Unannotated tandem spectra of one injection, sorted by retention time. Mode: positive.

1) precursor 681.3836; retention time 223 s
above 33% of base peak: 681.383
8-33%: 425.210
below 8%: 251.114 279.144 426.213 427.212 507.290 508.300 678.405

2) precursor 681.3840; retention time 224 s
above 33% of base peak: 681.383
8-33%: 425.210
below 8%: 251.110 279.146 280.152 426.214 427.222 507.290 508.297

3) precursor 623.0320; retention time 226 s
above 33% of base peak: 477.985 540.004 623.031
8-33%: 331.945 393.964 413.972 415.968 455.984 475.991 541.007 558.016
below 8%: 289.933 351.952 457.981

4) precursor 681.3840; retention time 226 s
above 33% of base peak: 681.384
8-33%: 425.209
below 8%: 81.039 83.019 161.081 251.113 279.145 355.272 374.260 426.213 507.291 508.289 509.300

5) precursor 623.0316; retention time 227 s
above 33% of base peak: 540.004 623.031
8-33%: 331.945 393.964 413.972 415.967 455.983 475.990 477.986 541.007 558.015
below 8%: 289.934 351.952 457.980

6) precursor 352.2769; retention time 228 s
above 33% of base peak: 89.029 98.032 116.043 352.277
8-33%: 117.046

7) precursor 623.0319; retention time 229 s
above 33% of base peak: 540.004 623.032
8-33%: 331.945 393.964 413.971 415.968 455.983 475.991 477.985 541.006 558.016
below 8%: 289.932 351.952 457.979

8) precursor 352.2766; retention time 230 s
above 33% of base peak: 98.031 111.091 116.043 123.092 293.125 352.276
8-33%: 137.107

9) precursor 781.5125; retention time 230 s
above 33% of base peak: 781.509
8-33%: 511.284
below 8%: 512.285 779.500

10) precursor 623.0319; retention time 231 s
above 33% of base peak: 540.004 623.032
8-33%: 331.945 393.965 413.971 415.967 455.983 475.990 477.986 541.006 558.015
below 8%: 289.932 351.952 457.980

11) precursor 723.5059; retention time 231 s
above 33% of base peak: 561.449 562.453
8-33%: 543.436 563.457
below 8%: 487.409 544.443

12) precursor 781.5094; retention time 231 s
above 33% of base peak: 781.509
8-33%: 511.283
below 8%: 309.233 386.261 512.293 778.539 779.491

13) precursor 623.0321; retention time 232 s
above 33% of base peak: 540.004 623.032
8-33%: 331.944 393.964 413.971 415.967 455.984 475.991 477.986 541.008 558.016
below 8%: 289.931 351.952 457.979

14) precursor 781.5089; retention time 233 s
above 33% of base peak: 781.509
8-33%: 511.288 779.491
below 8%: 227.128 509.267 512.295 778.480

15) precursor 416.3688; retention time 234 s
above 33% of base peak: 132.078 311.284
8-33%: 114.064 312.288 416.370
below 8%: 133.082 150.090

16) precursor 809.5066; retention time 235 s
above 33% of base peak: 809.504
8-33%: 321.196 509.273 511.283
below 8%: 109.076 251.192 510.275 512.289 778.479 807.480

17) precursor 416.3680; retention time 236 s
above 33% of base peak: 132.077 311.284
8-33%: 114.064 312.289 416.365
below 8%: 123.093 133.081

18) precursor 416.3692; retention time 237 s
above 33% of base peak: 132.078 311.285 416.368
8-33%: 114.067 312.286
below 8%: 313.291

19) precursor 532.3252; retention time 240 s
above 33% of base peak: 311.284
8-33%: 102.063 279.146 312.291 408.343 532.326
below 8%: 243.159 336.231

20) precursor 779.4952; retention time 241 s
above 33% of base peak: 779.494
8-33%: 400.276 511.289
below 8%: 235.196 291.181 401.284 509.273 510.273 512.301

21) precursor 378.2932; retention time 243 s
above 33% of base peak: 166.101 184.114
8-33%: 121.076 135.056 138.104 167.105 177.144 185.120 378.292
below 8%: 109.074 125.070 329.239

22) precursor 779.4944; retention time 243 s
above 33% of base peak: 400.276 779.493
8-33%: 401.280 511.287
below 8%: 509.271

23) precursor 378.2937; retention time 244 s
above 33% of base peak: 166.102 184.114
8-33%: 107.057 121.075 135.057 138.105 167.106 185.117 378.293
below 8%: 83.054 109.074 148.088 177.144 195.159

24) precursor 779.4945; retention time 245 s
above 33% of base peak: 779.494
8-33%: 400.276 509.271 511.285 777.476
below 8%: 251.185 398.391 399.398 401.281 510.277 512.292

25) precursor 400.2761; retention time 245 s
above 33% of base peak: 400.277
8-33%: 130.098
below 8%: 100.083 131.101 134.072 206.099 303.173 325.156 343.167 362.369 380.386 381.388 398.263 398.393

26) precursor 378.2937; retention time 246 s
above 33% of base peak: 166.102 184.114
8-33%: 121.076 135.056 138.103 378.294
below 8%: 79.021 83.055 95.055 107.059 148.090 164.086 185.118 195.157

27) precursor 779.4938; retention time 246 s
above 33% of base peak: 779.493
8-33%: 400.276 509.275 511.282 777.479
below 8%: 285.160 311.291 398.393 399.401 401.279 402.275 430.382 510.275 776.459

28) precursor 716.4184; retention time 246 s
above 33% of base peak: 202.103 301.168 446.195 464.204 716.418
8-33%: 283.153 286.132 287.148 302.169 398.226 400.240 400.277 447.195 465.206

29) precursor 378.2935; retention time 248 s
above 33% of base peak: 166.102 184.114
8-33%: 107.058 121.075 135.057 138.104 177.144 378.293
below 8%: 83.056 109.074 111.089 148.089 167.106 185.118

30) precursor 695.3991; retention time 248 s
above 33% of base peak: 695.399
8-33%: 439.226
below 8%: 265.126 279.146 280.145 392.142 400.273 440.231 521.309 522.310 651.398 693.410

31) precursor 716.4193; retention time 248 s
above 33% of base peak: 202.101 301.165 464.205 716.417
8-33%: 121.003 283.153 284.160 287.150 302.166 400.241 400.276 446.192 447.195 465.209

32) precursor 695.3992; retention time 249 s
above 33% of base peak: 695.399
8-33%: 439.227
below 8%: 265.129 279.145 440.232 441.232 521.306 522.312

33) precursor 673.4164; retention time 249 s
above 33% of base peak: 115.049 143.047
8-33%: 85.035 99.016 111.017 137.108 147.094 161.110 165.107 175.077 207.121 221.137 225.132 257.161

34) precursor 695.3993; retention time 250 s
above 33% of base peak: 695.399
8-33%: 439.225
below 8%: 265.128 279.145 280.147 440.228 441.230 521.307 522.315

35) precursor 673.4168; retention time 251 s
above 33% of base peak: 143.047 225.133
8-33%: 85.034 99.015 111.017 115.049 147.093 155.085 161.112 165.106 175.076 207.122 221.138 257.163

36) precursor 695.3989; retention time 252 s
above 33% of base peak: 695.399
8-33%: 439.227
below 8%: 265.129 279.145 280.149 440.229 441.230 521.311

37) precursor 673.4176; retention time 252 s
above 33% of base peak: 115.049 143.047
8-33%: 85.034 99.015 111.016 137.109 147.095 161.112 165.106 175.078 207.122 221.138 225.133 239.150

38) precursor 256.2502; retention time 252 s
above 33% of base peak: 256.250
8-33%: 88.045 102.062
below 8%: 83.054 103.065 116.080 130.098 139.087 144.115 158.131 186.162

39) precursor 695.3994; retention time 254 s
above 33% of base peak: 695.399
8-33%: 439.227
below 8%: 265.130 279.145 280.148 440.230 521.305 522.306 651.411

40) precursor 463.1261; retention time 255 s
above 33% of base peak: 223.048 225.028 299.051
8-33%: 207.015 224.048 226.027 281.040 283.021 284.997 300.052 301.049 355.063
below 8%: 149.022 167.036

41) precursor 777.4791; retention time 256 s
above 33% of base peak: 777.479
8-33%: 509.269
below 8%: 251.185 291.189 326.231 510.272 511.283 775.444 775.496

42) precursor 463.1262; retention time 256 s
above 33% of base peak: 223.048 225.027 299.051
8-33%: 207.016 224.048 226.027 281.039 282.039 284.998 300.052 301.049 355.063
below 8%: 167.035 283.029

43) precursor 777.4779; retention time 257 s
above 33% of base peak: 777.480
8-33%: 509.270
below 8%: 251.182 291.180 311.150 510.270 511.283 775.442 775.490

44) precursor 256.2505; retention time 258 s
above 33% of base peak: 256.250
8-33%: 95.058 102.063
below 8%: 74.030 88.048 93.041 97.036 97.073 107.058 116.082 121.077 149.108 153.108 172.151

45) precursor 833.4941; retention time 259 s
above 33% of base peak: 143.047
8-33%: 75.011 85.033 99.016 111.017 115.049 137.108 175.077 207.122 225.133 243.144
below 8%: 144.051 161.058 485.307

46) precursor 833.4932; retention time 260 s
above 33% of base peak: 111.017 143.047
8-33%: 85.034 99.015 115.049 137.110 144.051 175.076 207.122 225.132 243.145
below 8%: 75.011 467.297 485.309

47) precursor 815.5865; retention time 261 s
above 33% of base peak: 815.588
below 8%: 429.263 591.489

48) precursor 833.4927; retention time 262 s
above 33% of base peak: 111.017 143.047 243.144
8-33%: 99.015 115.049 137.109 144.051 175.077 207.121 225.132 485.306
below 8%: 85.034 165.107 467.299

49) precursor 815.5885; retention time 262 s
above 33% of base peak: 815.588
below 8%: 779.497

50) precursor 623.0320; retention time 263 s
above 33% of base peak: 477.987 540.004 623.032
8-33%: 331.945 393.965 413.971 415.967 455.984 475.991 541.006 558.015
below 8%: 289.932 351.952 457.979

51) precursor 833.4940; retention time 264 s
above 33% of base peak: 111.016 143.047
8-33%: 99.015 115.049 144.051 175.077 207.120 225.134 243.145 485.313
below 8%: 75.010 100.019 137.108 138.110

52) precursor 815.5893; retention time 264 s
above 33% of base peak: 815.589
below 8%: 591.497

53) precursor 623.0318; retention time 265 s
above 33% of base peak: 477.986 540.004 623.032
8-33%: 331.945 393.965 413.971 415.967 455.983 475.991 541.008 558.016
below 8%: 289.933 351.952 457.980

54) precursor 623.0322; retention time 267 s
above 33% of base peak: 477.986 540.004 623.032
8-33%: 331.945 351.951 393.965 413.971 415.968 455.983 475.991 541.008 558.015
below 8%: 289.932 457.979

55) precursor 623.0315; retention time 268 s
above 33% of base peak: 540.004 623.032
8-33%: 331.944 351.952 393.963 413.971 415.966 455.983 475.991 477.986 541.007 558.015
below 8%: 289.933 457.980

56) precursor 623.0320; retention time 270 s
above 33% of base peak: 477.986 540.004 623.032
8-33%: 331.945 351.951 393.965 413.972 415.967 455.984 475.990 541.007 558.016
below 8%: 289.933 457.980

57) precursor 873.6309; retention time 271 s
above 33% of base peak: 873.634
below 8%: 873.502

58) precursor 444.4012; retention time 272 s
above 33% of base peak: 311.285
8-33%: 312.289 444.397

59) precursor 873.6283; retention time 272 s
above 33% of base peak: 873.631
below 8%: 141.066 593.277 871.551

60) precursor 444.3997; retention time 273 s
above 33% of base peak: 311.285
8-33%: 312.288 444.397
below 8%: 313.290 325.300

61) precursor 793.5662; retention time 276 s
above 33% of base peak: 793.569
below 8%: 205.106 251.184 791.494

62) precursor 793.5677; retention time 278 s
above 33% of base peak: 793.567
below 8%: 291.142

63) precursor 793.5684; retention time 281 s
above 33% of base peak: 793.569

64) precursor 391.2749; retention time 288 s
above 33% of base peak: 391.276
8-33%: 149.001

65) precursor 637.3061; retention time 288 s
above 33% of base peak: 525.179 581.243
8-33%: 337.015 393.080 526.180 582.245 637.305
below 8%: 147.095 239.033 394.084 469.116 583.250

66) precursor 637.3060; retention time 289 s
above 33% of base peak: 337.015 393.081 525.178 581.241 582.245
8-33%: 469.114 526.182 637.305
below 8%: 147.094 239.033 338.017 394.083 583.248

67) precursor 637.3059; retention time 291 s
above 33% of base peak: 337.015 393.080 525.178 581.242 582.246
8-33%: 147.094 469.114 526.182 637.305
below 8%: 239.032 338.019 394.083 583.248

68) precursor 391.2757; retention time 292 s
above 33% of base peak: 391.276
8-33%: 149.002

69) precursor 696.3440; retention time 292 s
above 33% of base peak: 581.242 637.305 659.289
8-33%: 525.179 582.246 638.310 660.291
below 8%: 337.016 393.082

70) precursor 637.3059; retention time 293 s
above 33% of base peak: 337.015 393.080 525.178 581.242 582.245
8-33%: 147.094 469.114 526.182 637.306
below 8%: 239.032 338.019 394.084 583.248

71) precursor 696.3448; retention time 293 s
above 33% of base peak: 581.243 659.288
8-33%: 393.081 525.178 582.246 637.307 638.309 660.292
below 8%: 337.015 526.182

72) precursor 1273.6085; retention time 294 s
above 33% of base peak: 581.243 637.306 638.309
8-33%: 582.245 639.312

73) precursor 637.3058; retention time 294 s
above 33% of base peak: 337.015 393.080 525.178 581.242 582.245
8-33%: 147.094 469.114 526.182 637.304
below 8%: 239.032 338.019 394.084 583.248

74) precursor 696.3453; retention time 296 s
above 33% of base peak: 581.240 659.288
8-33%: 393.076 525.179 582.249 637.306 638.309 660.290
below 8%: 214.034 242.069 311.282 337.015 373.263 677.308

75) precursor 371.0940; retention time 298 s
above 33% of base peak: 266.987 284.998 299.052
8-33%: 73.014 91.028 167.035 268.965 269.964 281.035 285.999 286.997 300.053 303.008 355.063

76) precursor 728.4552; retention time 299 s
above 33% of base peak: 272.113 447.201 448.207
8-33%: 202.101 219.084 244.118 270.137 334.101 371.197 385.212 430.196 446.193 449.205 728.458

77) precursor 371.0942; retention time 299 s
above 33% of base peak: 266.986 284.998 299.051
8-33%: 73.014 167.035 267.988 268.967 281.039 283.019 285.998 286.997 300.051 355.062
below 8%: 149.023

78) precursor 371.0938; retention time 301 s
above 33% of base peak: 266.986 284.998 299.052
8-33%: 73.014 149.022 267.986 268.967 281.039 283.019 285.998 286.996 300.052 303.010
below 8%: 355.061

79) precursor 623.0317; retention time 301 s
above 33% of base peak: 540.004 623.032
8-33%: 331.944 393.965 413.972 415.967 455.984 475.991 477.986 541.007 558.016
below 8%: 289.932 351.952 457.980

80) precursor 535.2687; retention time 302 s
above 33% of base peak: 223.048 225.028 284.998 299.051 355.062 535.268
8-33%: 73.014 266.987 281.040 285.999 300.051 356.062 357.058 371.093

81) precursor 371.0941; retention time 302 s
above 33% of base peak: 266.987 284.998 299.051
8-33%: 73.014 91.027 149.022 167.035 267.988 268.967 281.039 283.020 285.998 286.996 300.051

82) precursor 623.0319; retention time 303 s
above 33% of base peak: 540.004 623.032
8-33%: 331.945 393.965 413.972 415.967 455.983 475.991 477.986 541.006 558.015
below 8%: 289.932 351.952 457.978

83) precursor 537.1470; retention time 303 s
above 33% of base peak: 223.048 225.028 284.998 299.051 355.062 356.063 535.268
8-33%: 73.014 266.986 281.040 285.998 300.052 357.060 371.093

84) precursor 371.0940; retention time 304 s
above 33% of base peak: 266.986 284.998 299.051
8-33%: 73.014 149.022 167.035 267.987 268.967 281.040 283.019 285.998 286.996 300.052 303.010

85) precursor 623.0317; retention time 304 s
above 33% of base peak: 540.004 623.032
8-33%: 331.944 393.965 413.971 415.967 455.983 475.990 477.985 541.006 558.016
below 8%: 289.932 351.952 457.979

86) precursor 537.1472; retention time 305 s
above 33% of base peak: 223.048 225.027 284.998 299.051 355.062 356.062 535.268
8-33%: 73.014 266.986 281.040 285.998 300.052 357.060 371.094

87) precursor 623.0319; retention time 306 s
above 33% of base peak: 540.004 623.032
8-33%: 331.945 393.964 413.972 415.967 455.984 475.990 477.986 541.007 558.015
below 8%: 289.932 351.952 457.979

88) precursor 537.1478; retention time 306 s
above 33% of base peak: 223.048 225.028 284.999 299.051 355.062 535.268
8-33%: 224.049 266.986 281.040 285.998 300.052 356.062 357.061 371.093

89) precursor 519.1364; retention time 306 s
above 33% of base peak: 149.022 299.050
8-33%: 147.042 167.036 225.027 239.081 281.040 282.039 300.050 301.050 326.954 344.968 345.973
below 8%: 415.030

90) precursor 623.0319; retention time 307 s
above 33% of base peak: 477.985 540.004 623.031
8-33%: 331.945 393.964 413.971 415.967 455.983 475.990 541.008 558.015
below 8%: 289.932 351.952 457.979

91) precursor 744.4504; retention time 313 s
above 33% of base peak: 202.103 301.166 446.191 464.204 744.448
8-33%: 283.155 286.132 287.151 302.172 398.224 400.240 447.200 465.208 466.210

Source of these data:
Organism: Lyngbya sp.
Acquired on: impact HD
Study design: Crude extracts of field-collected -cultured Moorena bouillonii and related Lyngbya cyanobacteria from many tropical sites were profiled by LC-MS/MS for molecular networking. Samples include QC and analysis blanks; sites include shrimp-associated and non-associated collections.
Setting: Papua New Guinea
Material: cyanobacterial biomass
Shrimp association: shrimp
Latitude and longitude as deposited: 10.41 S, 150.63 E
Extract: dichloromethane-methanol (2:1)
Dataset: Moorena bouillonii extracts
